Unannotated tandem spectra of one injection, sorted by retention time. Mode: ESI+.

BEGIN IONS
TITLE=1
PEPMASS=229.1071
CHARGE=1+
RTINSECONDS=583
151.0755 999
165.0911 788
229.1057 694
211.0967 559
179.0703 554
123.0804 525
193.0861 450
133.0648 449
105.0699 445
169.0860 437
197.0812 360
183.1017 340
109.0649 295
141.0911 285
95.0856 274
137.0598 217
99.0440 200
111.0441 194
169.0497 190
161.0599 189
83.0856 183
89.0598 180
184.1332 164
183.1378 163
135.0804 162
153.0910 156
101.0598 148
109.1014 148
END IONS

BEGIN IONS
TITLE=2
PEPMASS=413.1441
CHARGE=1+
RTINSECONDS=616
395.1322 999
377.1219 867
268.1406 815
271.0964 784
349.1259 728
146.1180 693
331.1181 685
317.1018 679
289.1068 625
209.0926 571
86.0964 547
299.0923 529
243.1021 519
413.1457 501
285.1120 475
303.1236 470
335.1135 469
377.0865 462
381.1290 462
345.0972 459
261.1125 452
213.0912 443
359.1134 426
240.1460 423
70.0652 420
313.1083 415
261.0760 409
215.0706 409
END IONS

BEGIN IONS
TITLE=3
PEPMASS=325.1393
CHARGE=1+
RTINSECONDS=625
325.1434 999
293.1144 417
208.0289 384
307.1172 357
261.1115 288
219.1024 226
173.0962 221
289.1058 221
307.1314 217
307.1546 215
201.0911 214
308.1130 208
215.1070 206
247.0965 206
289.1431 197
280.1183 182
233.1174 181
279.1224 180
205.0866 171
177.0914 165
243.1018 163
279.1346 159
217.1223 156
307.0782 153
191.1072 153
233.0809 153
182.0498 150
187.0754 145
END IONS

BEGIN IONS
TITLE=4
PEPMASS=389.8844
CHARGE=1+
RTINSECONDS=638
372.8583 999
245.9539 784
389.8842 67
217.9592 28
END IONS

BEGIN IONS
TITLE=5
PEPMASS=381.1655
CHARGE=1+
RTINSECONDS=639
381.1659 999
349.1403 273
363.1544 258
363.1922 218
281.1499 192
363.1088 184
345.1312 175
335.1103 165
244.0970 150
317.0997 150
229.0863 136
349.1025 135
243.1133 128
317.1388 127
303.0843 123
289.1052 117
299.1267 116
345.0960 112
364.1389 105
276.1238 103
243.1023 102
271.1331 95
227.1069 90
331.1332 90
213.0913 86
231.1023 86
217.0500 86
303.1232 85
END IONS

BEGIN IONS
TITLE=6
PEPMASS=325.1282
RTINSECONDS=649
293.1142 999
307.1171 997
261.1115 876
307.1312 802
219.1020 683
247.0963 679
289.1063 663
279.1205 628
201.0913 622
233.1179 546
308.1125 517
205.0863 511
191.1069 499
159.0806 478
229.0863 478
173.0962 475
233.0809 449
187.0754 445
175.0757 443
325.1261 429
191.0704 416
265.1195 415
279.0859 397
189.0912 378
175.1118 377
289.1438 374
307.0807 368
177.0908 368
END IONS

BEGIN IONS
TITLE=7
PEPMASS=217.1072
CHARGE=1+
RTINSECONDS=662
217.1072 999
173.0811 896
155.0704 783
111.1169 476
111.0442 417
69.0700 307
129.0547 211
199.0965 197
167.0704 191
139.0755 182
89.0598 157
188.1542 149
149.0599 146
121.0648 131
185.0809 130
139.0392 123
125.0598 116
101.0599 98
181.0860 92
189.0912 90
83.0492 81
97.0649 81
143.0705 78
129.0699 67
111.0805 65
125.0234 65
157.0495 61
157.0861 58
END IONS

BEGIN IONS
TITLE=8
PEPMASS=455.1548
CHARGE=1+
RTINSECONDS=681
455.1518 999
437.1456 761
419.1336 671
423.1370 531
377.1212 492
359.1117 431
373.1269 423
405.1210 423
437.1085 387
313.1069 359
387.1074 344
391.1398 325
241.0856 303
285.1123 298
331.1176 295
401.1230 284
189.0910 263
271.0969 260
213.0907 259
287.0908 259
227.1065 249
345.0965 248
363.1068 248
275.0911 240
391.1024 237
283.0958 236
253.0855 235
217.0861 232
END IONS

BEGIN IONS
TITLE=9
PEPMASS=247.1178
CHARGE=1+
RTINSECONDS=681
115.0391 999
137.0599 962
197.0811 779
169.0861 655
165.0549 577
85.0285 504
99.0441 390
187.0756 338
117.0547 284
215.1180 280
201.0913 263
201.0759 225
183.0655 217
159.0804 214
230.0449 207
109.0648 190
173.0962 170
155.0702 166
229.1073 164
187.1525 164
151.0756 160
219.1017 155
187.1118 150
145.1014 130
229.0874 125
215.0918 122
215.0815 116
133.1013 113
END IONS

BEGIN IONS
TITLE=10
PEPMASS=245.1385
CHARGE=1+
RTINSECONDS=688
177.0912 999
109.0649 768
107.0856 680
167.1068 598
149.0962 471
121.1013 468
153.0548 342
111.0441 320
227.1281 278
169.0860 264
141.0911 261
127.0391 249
171.0653 225
195.1018 183
135.0806 176
167.0705 169
209.1175 150
115.0391 147
99.0443 141
191.1068 132
159.0807 128
125.0597 127
139.1118 117
131.0858 108
185.0958 107
185.0810 106
139.0391 101
153.0911 100
END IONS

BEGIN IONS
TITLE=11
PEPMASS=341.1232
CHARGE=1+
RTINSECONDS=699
323.1111 999
277.1071 922
263.0912 922
217.0861 863
295.1179 831
341.1185 692
235.0967 682
245.0808 682
305.1022 658
189.0909 623
231.1021 589
249.1119 585
305.1381 555
291.0849 534
175.0756 522
323.1496 477
173.0960 441
203.0705 437
203.1071 436
161.0962 430
277.1432 426
179.0702 412
249.0760 402
281.1020 401
309.0937 395
259.0969 394
191.1068 376
309.1472 374
END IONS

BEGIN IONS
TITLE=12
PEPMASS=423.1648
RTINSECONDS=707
391.1493 999
176.0919 898
405.1199 858
405.1593 832
120.0809 611
377.1218 567
359.1466 527
345.1346 468
285.1118 439
359.1140 438
327.1213 437
387.1452 434
177.0960 427
121.0842 401
220.1533 393
341.1367 382
299.0916 375
317.0995 364
345.0947 361
391.1096 356
299.1265 354
373.1354 344
239.1068 343
243.1022 338
227.1068 333
271.0962 328
377.1570 320
267.1013 316
END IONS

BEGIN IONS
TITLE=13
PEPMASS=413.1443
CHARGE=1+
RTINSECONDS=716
395.1646 999
130.0864 882
317.1017 846
363.1066 748
335.1113 705
349.1271 679
395.1339 660
377.1226 649
289.1068 561
307.1173 544
331.1175 500
303.1221 488
271.0967 482
275.0907 470
381.1143 441
257.0806 429
303.0860 422
299.0912 414
215.1059 391
367.1369 381
86.0964 368
229.0862 363
243.1019 361
217.0856 353
201.0911 349
245.1174 340
213.0911 332
231.1017 331
END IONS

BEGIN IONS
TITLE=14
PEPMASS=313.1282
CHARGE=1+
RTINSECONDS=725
235.0968 999
295.1176 858
207.1017 792
217.0862 764
189.0912 754
263.0909 687
249.1125 678
175.0756 618
267.1227 613
253.1070 588
193.0862 523
221.0811 514
281.1019 511
313.1263 507
161.0961 473
277.1074 410
177.0907 363
221.1175 350
231.1019 350
147.0805 336
203.0707 329
145.1014 329
203.1069 323
191.1068 318
207.0656 312
161.0602 303
151.0755 299
163.0752 288
END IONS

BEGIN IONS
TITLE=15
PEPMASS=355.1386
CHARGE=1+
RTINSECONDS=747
337.1270 999
277.1070 752
291.1222 709
231.1019 691
259.0971 671
305.1008 648
319.1177 638
154.1229 604
217.0862 595
323.1096 585
355.1349 508
235.0970 507
285.0107 483
189.0910 479
309.1331 477
245.0808 464
171.1492 458
249.1125 458
203.1069 457
91.0575 449
203.0704 439
273.1125 426
245.1171 399
173.0963 386
263.0915 384
263.1272 370
175.0758 363
287.0920 339
END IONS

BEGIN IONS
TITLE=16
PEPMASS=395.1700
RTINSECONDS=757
377.1602 999
377.1232 839
349.1270 825
317.1011 739
359.1486 690
331.1158 639
257.1176 621
285.1114 582
303.1205 575
331.1533 563
363.1582 559
299.1275 559
271.0960 549
335.1107 542
345.1302 539
299.0905 516
317.1363 511
363.1084 502
345.0954 499
359.1118 484
289.1060 483
243.1019 462
271.1328 446
313.1434 440
229.0863 438
215.1072 408
229.1219 374
213.0909 361
END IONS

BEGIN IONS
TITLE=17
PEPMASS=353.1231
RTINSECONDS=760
335.1119 999
335.1468 929
307.1174 919
353.1189 827
275.0911 759
261.1119 707
289.1432 698
201.0914 692
321.1479 649
247.0965 647
317.1381 603
293.1005 594
275.1267 589
243.1021 568
289.1054 562
215.1069 559
229.0862 551
187.1117 523
257.1173 511
229.1225 495
173.0961 493
303.0855 484
317.1026 467
233.1175 461
321.0974 460
219.1017 456
203.1067 449
307.1527 444
END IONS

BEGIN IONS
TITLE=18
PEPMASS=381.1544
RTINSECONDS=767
363.1417 999
381.1592 854
303.1214 801
345.1334 737
317.1376 693
257.1174 643
331.1151 621
243.1020 611
335.1479 581
285.1121 567
349.1391 556
363.1057 505
289.1056 496
215.1068 490
275.1276 441
261.1115 439
317.1006 422
229.1229 421
335.1126 396
229.0862 396
271.0960 395
201.0913 391
299.1271 387
289.1429 371
275.0910 336
303.0857 330
321.0964 315
321.1335 314
END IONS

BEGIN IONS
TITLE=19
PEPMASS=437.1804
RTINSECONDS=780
419.1349 999
419.1670 958
359.1107 847
405.1650 809
313.1071 746
405.1249 744
391.1385 695
327.1220 689
299.1279 662
401.1596 654
359.1462 654
341.1017 646
387.1059 624
271.0965 620
285.1125 615
341.1370 600
373.1265 591
313.1428 586
373.1637 513
377.1242 509
331.1145 498
267.1018 487
387.1450 479
299.0909 478
281.1175 451
369.1328 446
255.1017 443
345.0968 440
END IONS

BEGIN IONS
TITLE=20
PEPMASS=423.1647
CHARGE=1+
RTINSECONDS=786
405.1555 999
327.1223 742
359.1469 738
345.1323 696
299.1277 651
391.1466 600
387.1441 472
405.1184 458
285.1111 457
377.1220 441
373.1294 439
345.0963 425
331.1180 421
239.1068 412
281.1170 402
377.1605 400
257.1168 394
363.1454 386
317.1370 384
271.0965 382
271.1325 361
313.1050 361
317.1002 358
243.1019 357
313.1424 351
355.1169 339
267.1009 327
227.1065 320
END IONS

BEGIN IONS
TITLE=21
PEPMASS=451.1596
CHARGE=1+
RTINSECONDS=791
451.1646 999
433.1497 824
373.1275 778
387.1440 637
327.1218 615
405.1545 505
415.1394 483
355.1174 450
419.1381 449
341.1378 420
345.1322 410
433.1873 408
313.1068 407
419.1796 391
285.1113 374
401.1244 368
341.1020 365
309.1121 360
415.1751 358
299.1286 349
383.1125 346
239.1066 344
359.1103 325
295.0958 301
241.1224 300
369.1329 292
281.1172 291
359.1489 289
END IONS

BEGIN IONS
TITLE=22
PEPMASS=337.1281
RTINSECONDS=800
337.1251 999
259.0966 601
319.1528 600
231.1019 552
319.1168 551
277.1063 543
291.1227 500
217.0863 457
203.1068 384
245.1174 372
189.0912 364
273.1121 358
273.1485 354
305.1021 347
259.1328 342
301.1435 334
213.0910 330
245.0807 296
187.1118 271
217.1226 261
287.0905 261
173.0963 261
227.1067 252
215.1071 249
199.0755 248
231.1383 247
185.0963 238
291.1588 236
END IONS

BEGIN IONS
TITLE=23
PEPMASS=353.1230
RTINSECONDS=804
335.1480 999
275.0913 967
335.1119 926
275.1277 880
289.1433 829
229.1225 807
261.1123 803
353.1197 777
307.1175 775
257.1174 764
247.0968 746
293.1009 730
215.1068 702
303.1223 683
317.1378 680
321.0954 649
307.1537 645
243.1019 606
219.1019 597
233.0813 592
201.0911 576
261.0761 554
229.0860 549
289.1061 544
293.1364 544
303.0858 525
233.1174 520
215.0704 508
END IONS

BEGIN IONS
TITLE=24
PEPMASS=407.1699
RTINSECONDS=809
407.1743 999
389.1597 874
389.1234 624
329.1371 566
343.1533 491
329.1019 485
283.1326 462
361.1276 457
361.1642 437
269.1172 419
301.1066 415
375.1466 414
347.1100 408
347.1495 406
311.1276 402
315.1207 392
389.2791 391
287.1273 381
241.1225 375
357.1315 373
297.1115 369
255.1012 367
227.1070 364
371.1483 355
343.1160 355
301.1429 325
213.0913 320
273.1120 319
END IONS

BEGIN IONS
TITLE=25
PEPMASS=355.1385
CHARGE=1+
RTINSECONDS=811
277.1071 999
337.1272 825
217.0862 718
323.1113 686
231.1019 674
291.1223 652
259.0966 651
295.1165 611
305.1020 601
249.1130 578
355.1345 539
189.0912 535
263.0914 501
235.0972 501
309.1325 462
245.0810 450
263.1275 414
203.1068 382
175.0754 345
173.0967 340
213.0909 337
277.1435 330
177.0909 328
319.1182 321
217.1229 315
305.1378 311
259.1334 310
221.1178 304
END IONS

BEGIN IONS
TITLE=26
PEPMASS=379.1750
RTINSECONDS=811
361.1271 999
301.1059 928
379.1780 874
333.1330 857
315.1222 839
287.1275 766
315.1591 723
273.1118 716
361.1643 678
329.1017 634
255.1013 627
319.1143 600
213.0912 590
259.0964 587
301.1431 586
227.1065 582
241.0856 571
343.1543 564
245.1173 548
241.1227 525
283.1330 503
347.1120 489
231.1018 484
333.1685 479
343.1177 473
283.0963 470
269.1173 455
213.1273 453
END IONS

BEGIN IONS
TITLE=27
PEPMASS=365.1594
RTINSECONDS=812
365.1562 999
347.1481 826
287.1280 678
301.1436 565
319.1532 536
241.1224 498
245.1175 489
259.0970 471
329.1390 454
273.1114 454
347.1117 440
287.0910 439
259.1330 437
319.1180 402
213.0911 400
269.1174 396
333.1345 384
199.1118 374
305.1367 372
315.1209 369
241.0858 337
227.1069 320
231.1020 314
215.1068 313
305.1008 311
189.0910 300
217.0862 296
333.0951 290
END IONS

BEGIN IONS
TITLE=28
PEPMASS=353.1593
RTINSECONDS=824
275.1276 999
335.1478 908
353.1562 802
275.0916 735
247.0968 721
293.1019 688
261.1120 674
303.1223 656
335.1120 656
257.1174 617
201.0910 615
215.1068 603
317.1385 586
289.1435 580
247.1332 572
293.1374 562
233.1172 555
229.1225 550
219.1021 531
307.1537 522
229.0863 474
243.1019 461
321.0952 460
307.1173 460
215.0703 459
289.1061 447
321.1341 443
187.1119 434
END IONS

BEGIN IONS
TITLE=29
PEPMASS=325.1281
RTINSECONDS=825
247.0966 999
205.0863 800
265.1075 778
293.1010 747
307.1533 731
325.1242 691
219.1014 683
279.1225 608
201.0911 582
233.0812 558
187.0755 527
307.1142 521
177.0912 500
261.1120 479
159.0805 461
247.1330 458
233.1173 442
173.0963 437
275.0909 437
191.1066 435
215.1068 433
205.1225 405
289.1439 401
187.1117 370
121.0648 365
191.0704 364
189.0908 348
161.0965 341
END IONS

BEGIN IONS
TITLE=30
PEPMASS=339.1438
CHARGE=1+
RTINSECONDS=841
339.1415 999
261.1123 960
321.1327 814
279.1224 780
293.1382 711
233.1173 682
201.0911 674
307.1163 662
219.1017 643
215.1068 609
247.0964 600
289.1070 590
321.2537 574
275.1273 535
243.1017 498
321.1684 497
205.0861 468
173.0962 464
303.1227 448
229.0863 434
187.1118 378
205.1224 370
303.1588 348
191.1067 341
177.0912 339
233.0811 339
189.0911 331
159.0807 330
END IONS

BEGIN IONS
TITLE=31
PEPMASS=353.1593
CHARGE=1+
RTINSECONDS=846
353.1571 999
335.1481 949
275.1276 819
261.1117 784
321.1317 721
275.0915 685
247.0965 681
303.1221 679
215.1069 642
293.1380 602
307.1537 587
229.1225 574
257.1172 572
201.0909 565
247.1330 562
289.1436 557
293.1018 555
335.1120 554
307.1176 536
317.1385 517
233.0810 498
321.0960 487
173.0961 476
289.1061 469
187.1119 461
233.1174 460
243.1021 460
187.0753 450
END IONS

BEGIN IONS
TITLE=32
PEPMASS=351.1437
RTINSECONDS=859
351.1415 999
273.1121 688
333.1328 655
291.1217 595
305.1381 536
333.1687 509
245.1174 480
231.1018 459
319.1146 417
259.0961 404
287.1276 381
213.0912 371
227.1069 347
203.1068 343
301.1065 325
259.1330 319
217.0862 297
273.1488 290
305.1746 287
255.1017 285
217.1225 284
173.0963 284
287.1643 278
229.1227 272
315.1596 263
277.1061 261
185.0963 260
187.1118 251
END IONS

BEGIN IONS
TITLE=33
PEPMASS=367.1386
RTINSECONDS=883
289.1069 999
335.1113 875
307.1171 771
349.1640 736
289.1434 703
229.0862 670
317.1381 654
349.1276 652
59.0494 641
247.0966 638
367.1359 628
261.1123 622
215.1066 614
229.1225 612
275.1276 601
243.1018 569
303.1588 562
317.1016 562
335.1473 543
271.1327 531
303.1222 525
257.1174 522
321.1334 507
275.0912 493
219.1017 490
243.1380 476
331.1538 470
201.0911 451
END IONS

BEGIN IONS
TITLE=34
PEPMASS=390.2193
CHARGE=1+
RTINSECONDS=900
390.2195 999
372.1784 42
372.1476 35
341.1228 34
281.1020 32
354.2427 29
323.1120 29
295.1176 28
358.1306 26
312.1298 24
355.1379 22
309.0965 21
323.1479 21
221.0810 21
159.1170 20
313.1279 20
358.1658 19
218.8851 19
235.0969 19
178.0995 18
167.0706 18
267.1230 17
263.0917 17
164.1069 17
330.1394 17
155.0704 17
291.1222 16
312.1652 16
END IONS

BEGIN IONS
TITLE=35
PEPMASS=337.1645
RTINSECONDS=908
337.1628 999
259.1329 713
319.1539 670
277.1060 597
231.1017 530
291.1588 525
231.1380 521
305.1375 515
217.0860 512
259.0970 490
245.1171 482
277.1433 478
203.1066 458
217.1225 455
273.1487 438
287.1277 419
189.0910 410
199.1118 392
245.0810 378
291.1224 370
305.1008 366
171.1168 314
213.1275 309
173.0962 301
161.0959 288
245.1537 282
199.0755 279
187.1115 278
END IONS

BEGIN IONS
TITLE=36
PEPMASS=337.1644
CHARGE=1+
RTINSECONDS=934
337.1624 999
319.1538 781
259.1331 695
305.1364 510
277.1075 474
231.1384 472
245.1174 459
217.1226 455
231.1020 452
217.0862 429
291.1593 428
287.1281 408
203.1067 407
259.0968 404
277.1434 403
245.0813 360
241.1224 358
199.1118 355
273.1491 324
305.1022 318
263.1280 301
171.1168 298
263.0920 298
213.1277 294
189.0910 293
227.1069 292
145.1012 276
301.1433 269
END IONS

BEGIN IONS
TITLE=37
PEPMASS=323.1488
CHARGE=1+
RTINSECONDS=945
323.1472 999
291.1219 599
263.1279 593
245.1176 593
203.1068 533
231.1018 497
217.1225 449
273.1121 424
277.1438 417
305.1383 408
133.1013 394
305.1743 349
249.1125 326
185.0964 315
231.1382 294
189.0910 283
217.0862 252
161.0961 248
171.1169 242
159.1170 223
199.1118 218
187.1118 218
227.1071 217
291.1961 215
259.1332 214
145.1012 211
157.1012 210
263.0926 209
END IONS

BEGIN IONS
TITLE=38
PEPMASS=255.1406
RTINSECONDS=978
199.0850 999
198.0809 646
223.1330 150
163.1117 44
195.1021 36
177.1279 27
195.1385 27
85.0649 26
165.0918 26
121.1014 22
177.0915 21
145.1015 21
END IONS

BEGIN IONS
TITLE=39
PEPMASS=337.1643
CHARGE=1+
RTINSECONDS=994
337.1609 999
305.1378 869
259.1332 840
245.1174 758
277.1434 748
235.1329 692
319.1540 666
231.1382 588
217.1226 553
287.1276 551
291.1596 474
203.1066 474
231.1018 427
277.1075 408
227.1068 359
151.0755 352
245.0812 349
199.1118 347
217.0861 346
319.1895 341
241.1224 335
157.1013 334
305.1012 332
213.1274 329
273.1486 319
305.1727 319
171.1170 314
173.0960 313
END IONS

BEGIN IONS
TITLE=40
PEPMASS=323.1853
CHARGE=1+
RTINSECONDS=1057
323.1833 999
203.1069 682
291.1590 673
263.1280 616
305.1751 592
245.1540 585
291.1221 576
245.1172 569
231.1383 564
231.1020 561
263.1644 544
217.1227 544
259.1328 508
189.0911 491
273.1487 461
185.0965 399
291.1956 398
161.0963 387
249.1121 379
149.0963 363
171.1168 360
123.0805 352
159.1169 348
95.0857 345
157.1013 343
273.1848 332
119.0857 326
213.0910 324
END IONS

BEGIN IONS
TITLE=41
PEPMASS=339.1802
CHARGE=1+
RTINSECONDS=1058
289.1802 999
339.1776 719
261.1490 565
229.1225 488
307.1544 469
219.1020 442
271.1697 433
247.1332 410
201.1276 408
173.0962 377
187.1120 349
151.0756 348
321.1698 347
289.1432 336
219.1384 331
247.0973 323
205.1224 320
233.1542 320
191.1069 299
243.1383 292
159.0808 285
275.1284 282
135.0805 281
133.1013 280
307.1893 273
145.1013 271
177.0912 268
187.0755 267
END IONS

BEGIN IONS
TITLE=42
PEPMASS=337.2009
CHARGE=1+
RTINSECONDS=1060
259.1333 999
173.1328 944
305.1386 846
277.1441 845
287.1643 808
319.1902 771
305.1750 761
119.0856 718
231.1384 703
337.1980 688
245.1178 684
121.1013 667
217.1227 657
199.1119 603
203.1067 589
259.1692 537
133.1015 533
227.1068 518
287.1280 475
319.1538 453
105.0700 444
217.0860 437
131.0857 418
171.1169 409
191.1433 395
213.1280 392
185.0964 379
123.0807 377
END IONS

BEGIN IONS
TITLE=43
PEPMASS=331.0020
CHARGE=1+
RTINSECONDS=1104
98.9842 999
176.9893 223
174.9923 111
252.9975 51
116.9948 51
133.0650 29
100.9886 28
271.1331 23
313.1800 21
271.1697 21
229.1227 20
254.9941 20
END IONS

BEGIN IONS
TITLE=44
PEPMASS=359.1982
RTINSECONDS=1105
123.1170 999
81.0700 971
273.1852 950
121.1012 935
341.1882 898
109.0650 794
145.1013 773
95.0492 715
163.1120 653
299.1640 643
327.1583 635
123.0804 557
93.0699 549
173.0965 525
107.0856 523
135.1169 509
161.0966 500
119.0857 458
125.0962 453
133.1012 453
131.0857 412
291.1958 408
171.1171 394
305.2113 386
175.1120 371
149.0964 363
309.1626 363
229.1226 361
END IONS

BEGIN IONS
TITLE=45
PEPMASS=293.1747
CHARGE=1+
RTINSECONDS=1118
293.1729 999
261.1487 508
233.1536 258
215.1431 147
243.1384 132
275.1649 116
233.1167 114
159.1172 100
173.0961 97
173.1324 90
107.0856 86
219.1383 78
119.0855 77
145.1014 77
187.1119 76
201.0910 76
261.1114 75
247.1694 73
275.2016 72
197.1330 71
95.0856 70
205.1227 67
219.1024 67
151.1116 66
215.1068 61
147.1169 58
201.1272 56
159.0804 56
END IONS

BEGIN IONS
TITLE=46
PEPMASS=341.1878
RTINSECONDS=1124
341.1915 999
273.1852 449
81.0699 419
121.1011 364
291.1957 356
95.0856 317
135.1169 296
305.2110 290
131.0857 289
145.1011 277
95.0492 270
133.1013 251
109.0648 249
163.1119 244
149.0964 244
107.0856 241
93.0699 216
135.0807 215
309.1696 211
157.1013 197
161.0963 190
291.1600 189
119.0855 186
79.0543 184
171.1167 183
147.0806 181
211.1331 177
159.1169 174
END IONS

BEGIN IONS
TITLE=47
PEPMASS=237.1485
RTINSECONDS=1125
237.1467 999
159.1171 141
177.1276 132
205.1226 132
161.1326 98
95.0856 90
135.1170 87
81.0700 79
93.0700 70
149.0181 69
149.1327 68
121.1013 67
133.1014 59
177.0912 59
219.1745 55
145.1014 54
119.0857 54
219.1384 53
163.1121 53
107.0856 52
205.0876 51
131.0857 48
187.1122 48
201.1639 46
191.1431 45
107.0492 45
123.0805 44
111.0442 41
END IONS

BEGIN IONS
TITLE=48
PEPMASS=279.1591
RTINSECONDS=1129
279.1576 999
149.0235 796
247.1330 175
57.0702 87
219.1382 74
201.1277 62
261.1490 56
159.1169 55
187.1119 49
205.0864 48
145.1013 47
233.1537 47
247.0972 46
173.1327 43
229.1226 42
195.1014 41
205.1228 41
261.1853 41
121.1013 41
133.1011 39
95.0857 38
219.1021 36
247.1697 36
167.0338 33
147.1171 32
191.1070 29
119.0856 28
149.0963 28
END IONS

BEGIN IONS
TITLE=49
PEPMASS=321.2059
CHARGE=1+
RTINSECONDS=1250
321.2041 999
289.1799 292
163.1119 151
271.1695 139
139.0755 125
167.0704 74
243.1751 63
149.0964 62
303.1953 55
261.1853 48
261.1494 46
205.1224 40
93.0699 35
95.0855 35
187.1118 35
121.1012 35
119.0855 34
225.1637 32
131.0856 31
145.1012 29
135.0806 27
107.0856 27
253.1592 26
147.1169 26
133.1013 26
165.0912 25
149.1327 25
159.0806 23
END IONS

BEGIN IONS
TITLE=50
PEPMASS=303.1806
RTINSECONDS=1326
303.1802 999
171.0140 706
237.0974 576
221.1023 220
155.0190 127
285.1695 77
271.1693 62
243.1741 45
153.0034 30
285.1855 23
219.0871 22
161.1326 20
109.1012 20
123.1169 18
67.0800 14
159.0802 14
265.9533 14
END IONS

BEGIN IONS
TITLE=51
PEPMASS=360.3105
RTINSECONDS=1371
297.2061 999
279.1956 329
311.2217 206
223.2058 184
251.2004 142
111.0442 71
261.1852 45
95.0855 39
233.1901 36
205.1951 29
121.1011 28
215.1797 25
135.1170 23
325.2733 23
109.1011 22
END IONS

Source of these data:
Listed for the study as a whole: Synechococcus, environmental samples
MS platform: Q Exactive HF
Preparation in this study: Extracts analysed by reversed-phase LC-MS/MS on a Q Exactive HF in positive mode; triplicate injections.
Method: positive mode LC-MS/MS, Q Exactive HF
Dataset: DOM Interlab-LCMS 2021 - Lab24
